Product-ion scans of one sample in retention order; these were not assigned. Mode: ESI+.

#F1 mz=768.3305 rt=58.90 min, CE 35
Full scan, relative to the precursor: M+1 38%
{276.231: 7 / 327.215: 7 / 328.278: 5 / 345.154: 23 / 346.215: 4 / 364.327: 5 / 381.317: 7 / 406.394: 7 / 457.341: 5 / 474.292: 22 / 475.296: 18 / 493.372: 11 / 586.344: 4 / 603.330: 83 / 604.480: 9 / 620.708: 14 / 621.384: 75 / 639.342: 26 / 706.538: 12 / 732.383: 4 / 749.725: 13 / 750.427: 100}

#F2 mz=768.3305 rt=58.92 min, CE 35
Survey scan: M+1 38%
{276.237: 6 / 327.238: 6 / 328.231: 5 / 345.245: 21 / 346.231: 5 / 381.236: 8 / 406.204: 6 / 457.315: 5 / 474.291: 19 / 475.344: 14 / 493.406: 9 / 603.389: 59 / 604.369: 15 / 621.366: 78 / 622.358: 11 / 639.265: 27 / 706.448: 10 / 732.424: 5 / 750.354: 100 / 751.391: 18}

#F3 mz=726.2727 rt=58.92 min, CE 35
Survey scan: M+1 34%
{579.311: 18 / 708.296: 100 / 709.213: 10}

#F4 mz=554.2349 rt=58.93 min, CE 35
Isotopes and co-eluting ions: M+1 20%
{163.940: 5 / 181.055: 9 / 235.133: 6 / 261.243: 9 / 263.112: 8 / 274.208: 5 / 304.191: 8 / 372.308: 26 / 373.296: 100 / 374.317: 17 / 389.285: 21 / 392.239: 20 / 407.283: 27 / 461.255: 12 / 492.399: 4 / 518.172: 5 / 535.808: 37 / 536.434: 81}

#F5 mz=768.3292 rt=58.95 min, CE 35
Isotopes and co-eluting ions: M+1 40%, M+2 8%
{276.255: 6 / 327.171: 7 / 328.206: 4 / 345.164: 19 / 346.189: 4 / 364.173: 4 / 381.299: 7 / 406.376: 5 / 457.234: 6 / 474.262: 21 / 475.404: 13 / 493.308: 9 / 603.325: 68 / 604.436: 8 / 621.320: 73 / 639.391: 18 / 706.559: 11 / 732.321: 5 / 750.323: 100}

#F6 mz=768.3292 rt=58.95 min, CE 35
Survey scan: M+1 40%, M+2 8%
{276.217: 6 / 327.223: 7 / 328.219: 5 / 345.274: 21 / 346.278: 5 / 364.246: 5 / 381.233: 8 / 406.407: 5 / 457.430: 4 / 474.343: 19 / 475.333: 15 / 493.391: 9 / 603.359: 65 / 604.393: 15 / 621.340: 77 / 622.373: 13 / 639.306: 25 / 706.466: 11 / 732.469: 4 / 750.359: 100 / 751.360: 18}

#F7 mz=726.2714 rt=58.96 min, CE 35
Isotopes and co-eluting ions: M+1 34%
{579.340: 18 / 708.274: 100 / 709.253: 8}

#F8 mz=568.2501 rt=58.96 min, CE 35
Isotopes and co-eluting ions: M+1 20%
{180.966: 5 / 274.193: 6 / 388.406: 13 / 421.202: 100 / 438.419: 9 / 439.211: 25 / 475.225: 4 / 492.381: 4 / 493.398: 9 / 549.455: 10 / 550.307: 35}

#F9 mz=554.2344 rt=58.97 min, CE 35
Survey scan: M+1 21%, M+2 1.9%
{181.027: 4 / 261.211: 4 / 263.204: 4 / 372.296: 30 / 373.301: 100 / 374.371: 14 / 389.294: 10 / 392.360: 7 / 407.190: 13 / 461.419: 5 / 535.818: 19 / 536.436: 40}

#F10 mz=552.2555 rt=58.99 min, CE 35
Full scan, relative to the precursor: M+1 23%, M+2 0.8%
{372.334: 100}

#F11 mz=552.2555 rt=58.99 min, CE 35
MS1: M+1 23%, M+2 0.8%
{372.329: 30 / 373.316: 100 / 374.312: 15 / 389.202: 5 / 392.345: 4 / 407.248: 7 / 461.327: 4 / 535.737: 8 / 536.407: 31}

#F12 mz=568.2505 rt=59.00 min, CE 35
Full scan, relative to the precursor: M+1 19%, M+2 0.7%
{181.062: 5 / 274.174: 7 / 388.406: 17 / 421.243: 100 / 438.304: 13 / 439.228: 23 / 492.369: 5 / 493.335: 9 / 549.421: 10 / 550.302: 45}

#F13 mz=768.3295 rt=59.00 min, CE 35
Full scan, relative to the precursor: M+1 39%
{276.138: 4 / 327.123: 4 / 328.254: 5 / 345.145: 15 / 346.169: 11 / 381.173: 4 / 474.280: 10 / 475.285: 16 / 476.334: 11 / 494.276: 5 / 603.534: 14 / 604.377: 56 / 605.360: 15 / 621.505: 21 / 622.401: 59 / 623.399: 10 / 639.466: 6 / 640.288: 19 / 707.460: 12 / 733.332: 5 / 734.424: 4 / 751.336: 100 / 752.415: 22}

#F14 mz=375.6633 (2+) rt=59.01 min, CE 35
{129.138: 9 / 130.032: 8 / 147.085: 8 / 171.137: 10 / 223.170: 6 / 241.211: 42 / 275.103: 16 / 276.184: 33 / 277.163: 100 / 282.646: 7 / 288.293: 7 / 302.552: 5 / 311.041: 17 / 326.301: 4 / 327.241: 5 / 343.310: 21 / 344.215: 9 / 345.263: 46 / 346.169: 5 / 353.021: 7 / 357.218: 8 / 358.337: 14 / 361.579: 5 / 366.425: 8 / 367.173: 28 / 457.293: 5 / 474.238: 61 / 475.345: 13 / 493.264: 5 / 508.366: 6 / 510.131: 63 / 580.349: 5 / 621.940: 5}

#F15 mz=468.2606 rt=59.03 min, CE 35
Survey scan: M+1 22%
{217.080: 6 / 290.136: 26 / 300.216: 19 / 318.199: 30 / 367.151: 20 / 450.288: 100}

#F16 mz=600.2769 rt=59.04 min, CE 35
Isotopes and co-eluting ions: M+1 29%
{274.166: 7 / 403.295: 4 / 421.272: 12 / 422.367: 10 / 453.310: 58 / 454.395: 50 / 471.235: 17 / 472.259: 14 / 507.272: 6 / 508.337: 9 / 525.312: 5 / 526.309: 5 / 550.319: 9 / 551.327: 12 / 565.453: 6 / 568.194: 5 / 569.285: 4 / 582.289: 93 / 583.268: 100}

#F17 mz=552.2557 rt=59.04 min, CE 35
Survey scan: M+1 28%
{372.314: 100 / 373.307: 23}

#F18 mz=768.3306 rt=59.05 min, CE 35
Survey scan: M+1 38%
{276.226: 6 / 327.121: 4 / 328.223: 5 / 345.240: 13 / 346.281: 11 / 381.166: 4 / 458.301: 4 / 474.280: 10 / 475.272: 16 / 476.290: 10 / 494.265: 7 / 603.514: 17 / 604.382: 50 / 605.419: 16 / 621.332: 15 / 622.357: 68 / 623.314: 12 / 640.251: 23 / 641.347: 4 / 707.602: 10 / 733.364: 4 / 751.348: 100 / 752.419: 22}

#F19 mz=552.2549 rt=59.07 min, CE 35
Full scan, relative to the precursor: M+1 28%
{372.286: 100}

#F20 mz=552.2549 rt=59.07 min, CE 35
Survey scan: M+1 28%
{372.358: 100 / 373.323: 19}

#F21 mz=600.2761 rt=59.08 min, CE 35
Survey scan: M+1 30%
{273.259: 4 / 274.122: 6 / 350.403: 6 / 421.285: 13 / 422.371: 8 / 453.282: 63 / 454.383: 39 / 471.195: 19 / 472.323: 9 / 507.363: 7 / 508.344: 7 / 525.330: 6 / 550.301: 10 / 551.354: 8 / 564.339: 5 / 565.356: 5 / 582.264: 100 / 583.267: 77}

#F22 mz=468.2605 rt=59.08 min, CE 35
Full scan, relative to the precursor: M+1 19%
{217.163: 7 / 290.230: 21 / 300.287: 18 / 318.254: 26 / 367.242: 21 / 450.258: 100}

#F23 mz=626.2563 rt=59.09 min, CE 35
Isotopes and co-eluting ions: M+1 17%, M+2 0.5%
{274.139: 25 / 275.245: 8 / 290.285: 6 / 293.298: 6 / 316.225: 14 / 368.208: 4 / 391.282: 10 / 394.087: 6 / 404.202: 16 / 419.202: 98 / 437.143: 10 / 461.183: 5 / 473.285: 5 / 478.442: 5 / 479.298: 47 / 497.153: 35 / 504.271: 5 / 520.263: 8 / 533.292: 4 / 548.231: 100 / 551.305: 13 / 566.321: 33 / 608.194: 65 / 609.202: 4}

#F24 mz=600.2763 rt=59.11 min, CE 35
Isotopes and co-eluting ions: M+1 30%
{273.311: 4 / 350.292: 4 / 421.393: 12 / 453.292: 63 / 471.198: 15 / 507.258: 9 / 525.304: 5 / 550.267: 12 / 564.348: 6 / 582.227: 100}

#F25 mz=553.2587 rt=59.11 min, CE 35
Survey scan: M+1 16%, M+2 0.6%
{372.309: 100 / 373.276: 22}

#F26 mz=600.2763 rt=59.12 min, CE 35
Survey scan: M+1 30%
{274.184: 9 / 350.328: 4 / 421.294: 13 / 422.333: 7 / 453.275: 66 / 454.291: 55 / 471.164: 19 / 472.316: 17 / 507.301: 7 / 508.364: 6 / 526.357: 7 / 550.346: 11 / 551.303: 9 / 564.285: 5 / 565.386: 6 / 582.274: 90 / 583.272: 100}

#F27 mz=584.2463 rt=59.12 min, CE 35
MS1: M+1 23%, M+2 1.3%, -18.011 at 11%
{179.035: 7 / 257.197: 5 / 274.193: 7 / 275.225: 12 / 290.116: 7 / 293.222: 5 / 301.133: 14 / 308.211: 32 / 326.110: 28 / 386.301: 4 / 419.255: 8 / 437.270: 65 / 453.377: 4 / 454.400: 10 / 455.215: 45 / 490.974: 5 / 509.356: 18 / 540.384: 12 / 548.200: 7 / 551.315: 6 / 565.321: 14 / 566.275: 100 / 567.185: 6}

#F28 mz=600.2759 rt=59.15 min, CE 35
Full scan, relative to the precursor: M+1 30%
{350.277: 5 / 421.320: 12 / 453.299: 64 / 471.381: 12 / 507.320: 9 / 525.344: 5 / 550.400: 11 / 564.475: 5 / 568.171: 4 / 582.221: 100}

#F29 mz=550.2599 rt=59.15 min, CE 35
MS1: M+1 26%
{372.340: 100}

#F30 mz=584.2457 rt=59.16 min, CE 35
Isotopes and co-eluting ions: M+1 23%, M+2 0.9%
{178.992: 5 / 274.134: 7 / 275.168: 8 / 293.155: 4 / 301.227: 5 / 308.129: 18 / 326.128: 21 / 352.188: 4 / 419.372: 5 / 437.207: 100 / 454.448: 8 / 455.318: 40 / 491.338: 5 / 509.373: 20 / 540.310: 12 / 548.402: 6 / 551.312: 5 / 565.540: 15 / 566.327: 71}

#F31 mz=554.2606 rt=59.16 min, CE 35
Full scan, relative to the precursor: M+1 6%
{373.327: 100 / 374.282: 28}

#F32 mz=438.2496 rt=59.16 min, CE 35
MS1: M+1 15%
{263.179: 4 / 274.294: 6 / 292.278: 90 / 302.316: 8 / 392.364: 5 / 420.335: 100}

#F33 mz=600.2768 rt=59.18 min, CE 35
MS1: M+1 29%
{350.282: 4 / 421.389: 12 / 453.311: 61 / 471.273: 13 / 507.357: 8 / 525.354: 5 / 550.260: 12 / 564.410: 5 / 582.223: 100}

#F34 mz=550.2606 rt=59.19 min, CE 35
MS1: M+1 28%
{372.314: 100}

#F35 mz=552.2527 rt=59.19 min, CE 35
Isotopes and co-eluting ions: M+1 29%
{372.353: 31 / 373.334: 100 / 374.306: 34}

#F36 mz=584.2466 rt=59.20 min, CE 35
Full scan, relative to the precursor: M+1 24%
{274.084: 8 / 275.249: 5 / 301.225: 7 / 308.057: 16 / 326.187: 10 / 419.332: 5 / 437.239: 100 / 454.112: 6 / 455.167: 35 / 509.270: 15 / 540.400: 11 / 565.654: 13 / 566.353: 42}

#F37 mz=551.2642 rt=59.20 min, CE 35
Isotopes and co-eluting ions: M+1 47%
{372.293: 100 / 373.290: 17}

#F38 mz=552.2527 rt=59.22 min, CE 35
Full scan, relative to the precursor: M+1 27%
{373.358: 100 / 374.343: 24}

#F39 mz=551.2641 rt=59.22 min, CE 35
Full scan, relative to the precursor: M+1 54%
{372.290: 100 / 373.286: 16}

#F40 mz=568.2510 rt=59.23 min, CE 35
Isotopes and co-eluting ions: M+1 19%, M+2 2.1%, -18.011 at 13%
{181.035: 4 / 274.135: 16 / 388.390: 16 / 421.201: 100 / 438.417: 9 / 439.273: 15 / 493.268: 9 / 549.721: 24 / 550.456: 42}

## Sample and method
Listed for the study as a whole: Petroselinum crispum, blank sample
Instrument: LTQ-FT (Thermo Fisher Scientific)
This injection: cultivar: Paramount; tissue: root; organism: Petroselinum crispum; treatment: cultivation shelf grown, 34S labeled
Title: LC-MS analysis of parsley
